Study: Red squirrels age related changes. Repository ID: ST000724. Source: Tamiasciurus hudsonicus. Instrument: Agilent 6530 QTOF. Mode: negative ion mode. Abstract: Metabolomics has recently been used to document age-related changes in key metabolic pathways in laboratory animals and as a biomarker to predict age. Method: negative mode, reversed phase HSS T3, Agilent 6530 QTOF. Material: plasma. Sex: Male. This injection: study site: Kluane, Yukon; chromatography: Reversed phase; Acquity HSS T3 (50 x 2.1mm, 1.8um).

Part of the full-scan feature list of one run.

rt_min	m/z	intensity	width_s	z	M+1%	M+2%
4.77	182.046	6.6e3	6	1	13	-
4.77	250.034	2.3e3	6	-	-	-
4.79	109.066	2.2e3	6	-	-	-
4.82	240.981	6.4e3	6	1	16	-
4.83	352.104	3.1e3	10	1	22	-
4.84	151.040	5.9e3	6	-	-	-
4.84	158.082	5.9e3	7	1	13	-
4.84	313.882	1.4e3	6	-	-	-
4.85	189.010	1.8e3	12	-	-	-
4.86	311.882	1.5e3	5	-	-	-
4.86	313.878	1.5e3	5	-	-	-
4.87	254.929	2.4e3	7	-	-	-
4.87	281.100	6.7e3	7	1	14	-
4.87	187.014	5.0e3	11	1	8	-
4.88	289.898	3.0e3	8	-	-	-
4.88	157.050	1.9e3	9	-	-	-
4.89	308.115	3.4e3	5	1	28	-
4.90	308.113	2.9e3	7	1	33	-
4.90	331.100	1.7e3	5	-	-	-
4.90	303.922	1.7e3	7	-	-	-
4.91	291.895	2.7e3	8	-	-	-
4.92	236.009	5.6e3	8	-	-	-
4.92	257.819	4.4e3	11	-	-	-
4.92	134.061	3.0e3	7	1	18	-
4.92	379.153	1.9e3	4	-	-	-
4.92	330.096	8.6e3	8	-	-	-
4.92	357.110	6.1e3	5	1	23	-
4.92	214.027	5.9e3	7	-	-	-
4.92	379.093	5.6e3	6	1	25	-
4.92	338.893	3.9e3	6	-	-	-
4.92	340.890	3.8e3	6	1	12	30
4.92	216.026	2.1e3	6	-	-	-
4.92	238.007	1.9e3	8	-	-	-
4.92	308.008	1.6e3	7	-	-	-
4.92	197.808	1.5e3	7	-	-	-
4.92	259.817	1.5e3	13	-	-	-
4.93	557.260	6.3e3	4	1	27	-
4.93	255.822	4.8e3	10	-	-	-
4.94	261.043	2.7e3	9	-	-	-
4.98	165.022	1.7e3	8	-	-	-
